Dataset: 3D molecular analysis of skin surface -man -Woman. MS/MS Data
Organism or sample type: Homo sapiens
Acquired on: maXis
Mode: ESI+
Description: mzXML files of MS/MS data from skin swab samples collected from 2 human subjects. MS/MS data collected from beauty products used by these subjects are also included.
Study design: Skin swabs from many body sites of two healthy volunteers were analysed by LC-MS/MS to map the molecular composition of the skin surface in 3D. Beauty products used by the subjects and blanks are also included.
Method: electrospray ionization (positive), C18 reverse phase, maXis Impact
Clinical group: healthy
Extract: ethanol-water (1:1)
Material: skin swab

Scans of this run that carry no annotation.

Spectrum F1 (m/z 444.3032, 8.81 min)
<pre>
  106.946=6.1
  137.097=5.3
  191.108=10.1
  195.169=5.5
  226.952=21.8
  242.928=5.5
  243.947=8.4
  306.905=9.6
  311.289=8.4
  312.294=6.9
  331.142=10.6
  365.325=5.5
  399.386=7.8
  401.230=5.6
  418.719=5.6
  419.379=9.8
  427.369=5.6
  429.256=7.6
  429.359=5.3
  433.311=6.8
  439.465=5.3
  441.319=9.1
  441.347=6.9
  441.997=5.5
  442.313=6.6
  442.341=5.3
  442.378=7.4
  444.301=100.0
</pre>

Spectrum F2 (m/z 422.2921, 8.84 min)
<pre>
  149.133=39.8
  171.136=30.1
  178.172=32.5
  187.145=25.2
  217.202=35.8
  219.167=30.1
  233.200=39.8
  245.176=24.4
  250.188=26.8
  259.209=35.0
  266.183=18.7
  284.897=19.5
  296.187=32.5
  311.268=37.4
  314.239=27.6
  327.256=30.1
  327.307=33.3
  328.266=28.5
  330.302=26.8
  339.276=19.5
  339.943=26.0
  386.388=29.3
  411.304=33.3
  414.487=44.7
  419.274=21.9
  419.828=39.0
  420.240=30.9
  422.288=100.0
</pre>

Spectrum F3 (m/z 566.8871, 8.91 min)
<pre>
  106.859=30.8
  158.965=87.2
  213.193=29.3
  226.953=69.9
  259.030=38.4
  271.192=27.8
  271.759=25.6
  276.233=27.8
  283.267=25.6
  297.110=30.1
  297.288=24.1
  307.205=25.6
  308.263=24.8
  331.229=35.3
  337.113=25.6
  357.282=36.1
  362.927=57.1
  372.317=30.1
  430.914=100.0
  431.910=25.6
  498.905=25.6
  498.938=25.6
  499.003=25.6
  563.455=31.6
  564.400=32.3
  564.486=22.6
  564.934=30.1
  565.242=28.6
</pre>

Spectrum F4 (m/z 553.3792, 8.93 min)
<pre>
  158.959=9.9
  242.111=9.3
  243.143=10.4
  281.248=9.5
  311.298=8.1
  337.088=7.4
  359.959=9.5
  404.116=8.3
  422.354=7.7
  464.030=7.4
  517.359=11.7
  537.424=8.6
  542.883=8.8
  544.363=9.5
  549.498=7.9
  549.955=8.6
  550.633=32.1
  550.708=15.3
  550.883=9.0
  550.926=10.4
  551.040=12.4
  551.314=12.0
  551.331=11.7
  551.383=10.4
  551.481=7.9
  551.633=21.4
  551.700=12.9
  553.382=100.0
</pre>

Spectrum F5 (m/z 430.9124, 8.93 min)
<pre>
  90.973=19.5
  95.084=14.2
  119.083=13.0
  129.148=15.7
  141.092=16.9
  226.952=100.0
  227.951=18.8
  236.844=10.0
  283.174=13.0
  293.349=24.5
  294.936=9.2
  298.134=14.2
  311.010=5.7
  311.298=26.0
  320.855=8.4
  362.926=16.9
  365.140=11.5
  366.137=13.8
  391.264=7.3
  425.267=7.7
  426.820=15.7
  428.302=12.6
  428.351=13.4
  428.359=11.9
  428.376=11.5
  428.442=18.4
  429.213=18.8
  429.318=15.3
</pre>

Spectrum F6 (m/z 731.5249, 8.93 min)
<pre>
  114.086=59.2
  197.135=56.6
  226.949=48.7
  243.131=54.0
  283.271=52.6
  308.145=47.4
  309.285=51.3
  362.934=71.0
  430.918=71.0
  457.868=68.4
  498.883=50.0
  567.422=54.0
  663.457=51.3
  663.495=63.1
  683.123=54.0
  683.336=47.4
  695.502=61.9
  696.983=47.4
  707.590=61.9
  727.299=63.1
  727.509=96.0
  727.995=97.4
  728.485=60.5
  728.519=56.6
  728.578=60.5
  729.021=48.7
  729.533=52.6
  731.527=100.0
</pre>

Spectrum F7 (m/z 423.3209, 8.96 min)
<pre>
  95.048=19.9
  216.924=22.9
  217.041=10.9
  217.229=13.9
  226.948=21.4
  288.917=18.4
  290.068=3.0
  309.296=18.4
  352.895=16.4
  359.204=23.9
  365.281=17.9
  377.048=15.9
  405.228=15.4
  423.322=100.0
</pre>

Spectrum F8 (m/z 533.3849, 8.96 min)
<pre>
  133.095=24.3
  249.944=16.2
  277.190=12.9
  281.288=14.3
  283.164=16.2
  318.222=22.4
  318.783=17.1
  341.348=17.6
  357.294=14.8
  362.941=12.4
  374.240=23.3
  418.375=12.4
  430.897=5.2
  466.903=16.2
  469.400=13.3
  498.915=17.6
  530.860=25.7
  531.218=12.9
  531.342=11.9
  531.374=31.9
  531.842=15.2
  533.381=100.0
</pre>

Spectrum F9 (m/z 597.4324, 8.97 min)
<pre>
  133.086=8.2
  166.867=6.6
  184.887=6.4
  209.127=6.8
  226.950=6.9
  230.174=5.0
  253.211=4.9
  263.131=6.3
  294.936=6.9
  309.278=6.1
  371.251=6.9
  384.689=5.2
  393.341=4.9
  412.368=5.0
  451.384=5.0
  458.831=5.3
  462.766=5.2
  467.364=5.0
  469.388=6.9
  567.844=9.0
  570.974=4.9
  575.668=7.9
  578.240=6.0
  580.472=6.9
  583.936=5.2
  595.711=8.8
  595.919=9.1
  597.437=100.0
</pre>

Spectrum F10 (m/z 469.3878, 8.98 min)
<pre>
  77.919=9.5
  89.017=5.2
  221.160=5.7
  253.778=6.7
  276.889=5.0
  336.928=9.9
  385.048=6.1
  425.329=5.7
  427.306=5.5
  456.766=5.9
  464.897=2.2
  467.333=5.0
  467.374=8.6
  467.501=3.3
  469.385=100.0
</pre>

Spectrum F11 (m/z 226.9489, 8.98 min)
<pre>
  117.565=45.5
  158.966=100.0
  225.081=15.4
</pre>

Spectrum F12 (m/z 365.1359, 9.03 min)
<pre>
  96.124=2.2
  138.834=7.9
  153.141=2.7
  158.964=15.5
  170.177=4.9
  180.114=5.8
  210.831=7.4
  226.950=34.4
  227.038=5.6
  227.957=3.9
  243.106=3.2
  269.712=1.3
  303.144=5.6
  323.201=7.5
  350.159=2.9
  353.691=5.5
  362.918=5.5
  363.092=2.0
  363.183=6.4
  363.263=6.2
  365.137=100.0
</pre>

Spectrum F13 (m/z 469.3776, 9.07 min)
<pre>
  204.977=4.5
  213.850=5.9
  215.127=4.6
  226.954=4.3
  271.172=4.7
  282.096=4.3
  287.001=5.5
  328.890=6.1
  334.174=4.4
  337.116=3.9
  338.866=5.2
  356.842=2.9
  372.993=4.4
  384.653=5.9
  409.051=3.3
  412.334=4.4
  421.670=3.6
  427.350=3.8
  431.391=3.9
  444.054=3.8
  459.559=5.5
  462.512=3.4
  462.786=2.9
  466.360=3.4
  467.302=4.0
  467.368=10.9
  467.792=3.3
  469.384=100.0
</pre>

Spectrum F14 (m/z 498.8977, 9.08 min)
<pre>
  158.960=21.5
  158.994=13.6
  201.179=13.2
  226.172=17.8
  226.951=100.0
  229.956=9.5
  263.121=12.4
  292.919=13.2
  294.936=19.0
  323.383=9.5
  362.928=33.5
  364.945=19.0
  365.143=10.7
  389.713=15.3
  429.294=8.7
  430.891=11.2
  434.220=12.0
  452.233=16.9
  462.333=15.7
  465.834=19.4
  479.309=8.7
  481.062=22.3
  481.818=12.4
  496.303=12.4
  496.387=11.6
  496.427=12.4
</pre>

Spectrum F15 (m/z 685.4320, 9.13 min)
<pre>
  121.091=6.2
  125.095=6.5
  283.260=13.8
  294.939=6.9
  298.284=5.9
  311.290=8.3
  312.296=18.2
  314.310=6.6
  334.876=6.7
  369.981=6.2
  430.899=5.7
  431.247=6.6
  454.754=5.7
  498.900=6.7
  615.447=5.7
  665.460=7.3
  667.768=7.0
  681.562=6.3
  681.996=6.0
  682.114=7.6
  682.627=22.1
  682.923=6.3
  683.344=6.7
  683.493=7.6
  683.545=9.8
  683.565=6.5
  683.638=31.9
  685.432=100.0
</pre>

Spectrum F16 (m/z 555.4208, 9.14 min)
<pre>
  148.963=10.5
  158.959=7.1
  195.138=10.2
  208.957=12.1
  217.041=10.7
  226.945=9.8
  240.160=10.2
  241.145=10.2
  245.145=10.0
  284.998=7.5
  299.347=7.7
  369.324=9.3
  397.333=8.4
  409.143=10.5
  420.869=7.5
  519.860=8.4
  521.858=10.7
  523.856=7.7
  535.777=7.3
  535.814=7.7
  543.382=7.5
  551.962=9.6
  552.261=8.2
  552.303=13.7
  552.637=16.6
  553.848=9.8
  553.914=8.9
  555.418=100.0
</pre>

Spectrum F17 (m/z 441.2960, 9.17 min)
<pre>
  86.100=2.9
  158.964=13.5
  226.955=20.2
  228.122=2.9
  240.886=13.9
  353.179=25.5
  374.225=22.1
  398.378=9.6
  424.459=18.8
  438.524=13.9
  439.128=19.7
  439.293=27.4
  439.339=20.2
  441.291=100.0
</pre>

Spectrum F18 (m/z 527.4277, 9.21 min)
<pre>
  158.967=19.7
  177.169=14.2
  216.927=23.5
  226.950=38.8
  233.116=19.1
  255.236=14.8
  295.319=31.7
  320.848=19.1
  320.873=13.1
  324.911=24.6
  342.323=12.0
  365.109=21.9
  387.168=18.6
  388.870=20.8
  425.415=21.9
  461.350=14.2
  467.363=19.7
  476.134=12.6
  486.698=15.3
  494.143=16.4
  505.557=10.9
  506.076=23.5
  507.420=12.6
  524.350=22.9
  525.413=41.0
  525.485=29.0
  525.627=20.2
  527.429=100.0
</pre>

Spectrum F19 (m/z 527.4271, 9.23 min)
<pre>
  99.039=5.9
  128.962=12.1
  184.887=7.1
  185.884=5.4
  200.996=9.6
  226.949=8.9
  264.929=10.3
  275.136=3.9
  301.221=17.2
  315.229=9.4
  320.855=5.4
  388.850=10.6
  390.866=13.3
  425.312=7.4
  434.432=11.6
  441.082=3.7
  448.365=4.7
  458.852=5.4
  462.804=16.0
  484.282=3.2
  493.369=5.9
  497.329=10.1
  499.706=8.1
  520.156=7.4
  524.340=11.3
  524.659=3.2
  525.410=20.2
  527.429=100.0
</pre>

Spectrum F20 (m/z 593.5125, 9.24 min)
<pre>
  158.962=12.5
  184.886=39.4
  271.179=16.9
  275.278=15.6
  282.284=18.6
  311.297=20.3
  317.282=22.9
  411.127=12.1
  437.870=14.7
  456.821=14.3
  488.861=13.9
  493.740=13.4
  514.845=17.7
  554.374=13.4
  577.403=16.9
  579.600=16.0
  590.074=15.6
  590.345=26.0
  590.404=35.1
  590.495=19.0
  590.751=26.0
  590.899=22.1
  591.469=52.0
  591.540=19.0
  591.578=12.5
  591.656=20.8
  591.903=15.1
  593.514=100.0
</pre>

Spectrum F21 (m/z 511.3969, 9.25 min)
<pre>
  135.058=11.7
  184.976=10.7
  205.099=11.7
  226.960=14.3
  242.916=9.0
  264.922=9.7
  298.342=14.7
  310.914=12.7
  311.929=11.3
  328.233=10.7
  373.269=19.0
  418.280=18.3
  441.285=10.7
  442.952=8.0
  443.912=12.7
  455.340=9.0
  468.348=10.3
  468.684=9.3
  469.369=7.0
  469.956=12.3
  508.020=17.7
  508.248=13.0
  508.417=13.3
  508.603=9.3
  509.357=15.3
  509.403=13.0
  509.575=8.7
  511.395=100.0
</pre>

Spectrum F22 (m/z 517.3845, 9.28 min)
<pre>
  169.800=13.1
  204.009=12.2
  217.768=10.7
  219.986=12.5
  226.946=11.0
  233.111=52.8
  234.137=14.6
  235.131=8.7
  246.119=14.6
  305.752=13.1
  312.013=10.2
  317.902=13.4
  322.932=10.7
  336.926=9.3
  403.258=8.7
  406.101=14.9
  415.324=8.1
  465.204=13.1
  466.983=9.6
  470.456=8.7
  472.903=10.2
  514.482=9.0
  514.550=8.7
  515.340=8.7
  515.377=9.3
  515.453=10.2
  515.666=9.0
  517.377=100.0
</pre>

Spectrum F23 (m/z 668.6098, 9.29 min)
<pre>
  182.897=20.7
  226.949=38.0
  243.900=22.3
  260.746=22.7
  271.123=18.2
  283.264=71.9
  284.249=19.4
  311.293=100.0
  312.304=36.0
  362.928=29.3
  365.131=19.4
  384.348=26.0
  398.362=24.8
  498.907=31.0
  624.437=18.6
  648.118=18.6
  649.127=20.3
  664.803=19.8
  665.435=24.8
  665.526=19.4
  665.584=41.7
  665.959=21.5
  666.056=22.3
  666.594=25.6
  666.615=22.7
  666.647=50.4
  666.955=24.4
  666.991=21.1
</pre>

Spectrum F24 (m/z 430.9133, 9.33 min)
<pre>
  88.044=17.7
  109.105=15.9
  128.077=18.1
  158.959=19.8
  185.913=13.8
  190.885=14.2
  208.962=21.6
  226.950=100.0
  227.008=5.6
  227.947=16.8
  228.953=15.1
  294.939=35.8
  298.294=20.3
  309.280=12.5
  311.288=13.8
  362.326=7.3
  362.911=17.2
  388.845=19.4
  411.360=13.4
  412.373=27.6
  413.389=15.1
  429.314=16.8
  429.373=28.0
</pre>

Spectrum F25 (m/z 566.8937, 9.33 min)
<pre>
  90.978=15.3
  158.871=18.7
  158.963=16.0
  195.091=16.4
  226.951=63.0
  264.248=14.2
  280.257=20.2
  295.078=14.6
  315.171=13.8
  362.921=21.6
  430.912=100.0
  442.876=13.8
  454.847=14.6
  498.451=17.9
  498.898=21.3
  498.928=20.9
  520.299=13.8
  525.009=16.4
  525.201=13.4
  541.676=17.9
  546.043=19.4
  552.481=13.4
  563.355=13.8
  564.416=15.7
  564.485=14.6
  564.566=14.2
  564.645=16.0
</pre>

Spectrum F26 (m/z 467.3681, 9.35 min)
<pre>
  107.094=11.4
  119.082=5.8
  261.276=13.2
  343.006=17.2
  353.102=11.4
  428.312=7.7
  429.356=10.2
  464.465=9.5
  465.169=6.5
  465.366=17.5
  467.369=100.0
</pre>

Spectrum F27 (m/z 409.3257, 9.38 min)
<pre>
  204.009=7.0
  222.170=20.6
  245.742=25.1
  262.260=17.6
  263.115=5.0
  265.191=16.1
  270.966=15.1
  286.041=10.1
  343.226=17.1
  367.196=22.6
  407.146=10.1
  407.201=25.1
  409.328=100.0
</pre>

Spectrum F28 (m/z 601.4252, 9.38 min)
<pre>
  202.965=8.8
  214.157=10.9
  226.958=15.7
  233.176=8.8
  241.903=10.6
  243.100=9.9
  255.220=20.2
  291.194=13.1
  309.281=11.4
  314.318=9.6
  321.333=10.4
  329.248=9.9
  360.873=10.9
  365.149=10.9
  390.288=15.1
  531.403=15.1
  539.465=10.1
  576.380=11.6
  576.714=13.4
  577.049=10.9
  581.528=9.9
  598.414=9.9
  598.931=10.1
  599.365=13.4
  599.448=23.2
  599.871=11.4
  599.910=10.1
  601.430=100.0
</pre>

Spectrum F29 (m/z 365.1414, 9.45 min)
<pre>
  90.976=29.5
  157.152=18.9
  158.961=82.1
  166.998=30.5
  185.886=50.5
  192.125=46.3
  226.950=100.0
  227.966=36.8
  228.946=36.8
  243.102=28.4
  248.987=13.7
  261.831=62.1
  263.321=44.2
  275.152=36.8
  275.284=10.5
  282.996=74.7
  286.142=33.7
  299.189=36.8
  303.074=57.9
  303.133=60.0
  351.683=31.6
  361.788=33.7
  362.379=20.0
  363.184=63.2
  363.224=27.4
  363.260=40.0
</pre>

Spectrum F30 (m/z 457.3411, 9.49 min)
<pre>
  120.962=11.6
  184.894=8.8
  219.163=16.1
  226.903=10.4
  252.912=18.1
  265.878=17.7
  321.867=20.5
  323.802=20.1
  337.101=4.8
  345.216=57.4
  346.214=15.3
  352.128=10.4
  394.260=14.5
  454.381=20.1
  455.166=12.5
  455.336=26.9
  457.342=100.0
</pre>

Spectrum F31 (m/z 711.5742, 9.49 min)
<pre>
  97.066=14.1
  146.891=9.0
  184.894=9.0
  213.216=12.4
  272.195=10.0
  277.140=9.7
  283.247=9.7
  302.773=10.7
  311.293=32.6
  312.298=21.9
  325.310=14.6
  455.323=10.2
  585.931=10.2
  592.826=11.7
  645.465=10.5
  663.146=10.2
  680.443=11.7
  684.780=11.2
  686.104=11.7
  689.774=13.6
  707.429=10.2
  707.535=9.2
  708.445=15.8
  708.480=9.5
  708.516=10.9
  708.623=15.1
  711.571=100.0
</pre>

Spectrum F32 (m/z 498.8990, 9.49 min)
<pre>
  158.966=8.7
  226.951=100.0
  227.155=5.0
  228.958=10.2
  229.778=4.4
  270.307=10.2
  292.768=6.1
  294.936=14.0
  345.215=13.1
  346.218=11.7
  362.928=17.8
  397.269=11.1
  419.792=6.4
  430.912=10.2
  432.363=17.2
  436.299=7.3
  456.522=7.9
  457.342=95.3
  457.483=5.0
  457.547=9.6
  458.345=20.7
  459.351=8.2
  460.208=5.5
  460.357=9.6
  475.369=5.5
  476.359=10.5
  496.799=9.9
  496.844=11.4
</pre>

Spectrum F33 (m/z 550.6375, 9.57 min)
<pre>
  100.028=29.3
  127.108=29.3
  142.927=28.3
  226.947=56.6
  255.259=35.9
  268.301=34.9
  298.335=28.3
  326.140=29.3
  342.207=49.1
  345.225=50.0
  379.904=34.9
  480.353=37.8
  483.158=30.2
  493.383=31.1
  506.006=43.4
  508.435=30.2
  511.279=57.6
  512.258=66.1
  513.294=34.0
  518.719=33.0
  528.978=51.9
  529.299=28.3
  532.307=32.1
  532.775=38.7
  544.643=31.1
  546.484=29.3
  547.815=34.0
  548.476=100.0
</pre>

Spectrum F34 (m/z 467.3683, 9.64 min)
<pre>
  128.951=3.9
  177.143=1.5
  209.124=4.4
  226.952=3.8
  227.137=3.4
  233.067=2.5
  265.954=4.0
  292.177=2.6
  338.705=5.4
  344.044=4.2
  364.113=3.0
  392.260=3.9
  397.084=4.2
  397.191=2.1
  417.272=3.9
  419.780=2.6
  419.882=2.6
  421.066=6.1
  437.682=4.9
  456.923=2.4
  460.123=3.3
  465.136=2.6
  465.373=2.4
  467.370=100.0
</pre>

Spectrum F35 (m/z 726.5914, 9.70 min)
<pre>
  226.942=42.6
  232.198=27.8
  269.265=25.4
  311.293=24.3
  339.317=44.4
  388.841=24.9
  513.233=24.9
  557.142=27.2
  589.875=26.0
  664.537=26.6
  686.428=26.0
  691.474=31.4
  703.106=34.3
  703.446=38.5
  703.808=36.1
  705.489=33.2
  706.821=29.0
  710.064=34.3
  722.602=24.9
  723.014=46.2
  723.611=61.5
  723.813=37.3
  724.461=34.9
  724.559=36.7
  726.585=100.0
</pre>

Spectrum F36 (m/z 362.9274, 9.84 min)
<pre>
  90.976=9.9
  123.913=7.5
  124.037=8.3
  158.958=10.2
  185.181=8.3
  194.033=6.6
  203.066=8.7
  226.950=100.0
  227.946=8.0
  239.839=7.8
  294.934=7.8
  310.120=4.9
  310.187=7.0
  321.203=7.5
  334.413=5.1
  358.901=4.1
  360.327=6.3
  360.959=4.4
  361.148=8.7
  361.182=10.9
  361.232=13.1
  361.276=10.9
  361.319=9.2
</pre>

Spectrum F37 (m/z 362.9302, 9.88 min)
<pre>
  107.965=11.0
  120.944=10.4
  150.026=15.4
  158.963=75.5
  159.965=12.3
  200.158=7.9
  219.864=16.4
  226.951=100.0
  227.950=11.3
  228.140=6.6
  229.292=7.6
  254.021=11.6
  283.052=19.8
  283.153=10.1
  294.098=6.3
  295.075=11.6
  310.265=8.2
  311.989=14.5
  344.173=11.6
  345.818=15.1
  352.737=14.5
  361.254=8.2
  361.328=10.1
  361.375=6.0
</pre>

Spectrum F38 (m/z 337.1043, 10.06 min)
<pre>
  149.125=33.1
  202.055=30.6
  214.118=39.5
  220.934=21.0
  258.866=35.5
  307.711=4.8
  321.321=26.6
  333.908=9.7
  335.145=17.7
  337.102=100.0
</pre>

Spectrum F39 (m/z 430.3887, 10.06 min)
<pre>
  90.976=42.0
  102.986=6.2
  130.031=8.0
  138.180=42.0
  205.864=30.3
  226.951=32.2
  311.284=39.3
  312.291=43.8
  371.326=30.3
  387.186=15.2
  400.075=10.7
  411.352=36.6
  428.373=38.4
  428.794=23.2
  430.382=100.0
</pre>

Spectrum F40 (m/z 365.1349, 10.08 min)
<pre>
  98.000=2.3
  146.939=7.2
  158.966=8.7
  201.961=2.6
  226.959=3.6
  243.105=6.2
  244.096=6.9
  245.155=2.8
  275.155=6.7
  303.144=6.9
  303.907=6.6
  356.673=3.4
  363.195=6.9
  365.135=100.0
</pre>

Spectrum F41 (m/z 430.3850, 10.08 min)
<pre>
  176.941=89.6
  226.944=91.7
  252.096=12.5
  267.266=75.0
  309.277=70.8
  311.288=68.8
  373.004=58.3
  381.338=100.0
  389.206=100.0
  413.373=89.6
  428.354=81.2
  430.379=95.8
</pre>

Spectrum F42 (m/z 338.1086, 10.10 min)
<pre>
  243.149=100.0
  244.028=43.1
  245.102=13.8
  301.141=60.4
  313.982=63.8
  316.226=94.9
  328.118=72.4
  336.346=46.6
</pre>

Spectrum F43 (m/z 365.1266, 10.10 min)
<pre>
  78.035=56.8
  108.095=45.5
  158.966=95.5
  194.136=65.9
  218.872=75.0
  226.957=88.7
  315.872=100.0
  316.885=72.7
  331.788=84.1
  363.237=88.7
</pre>
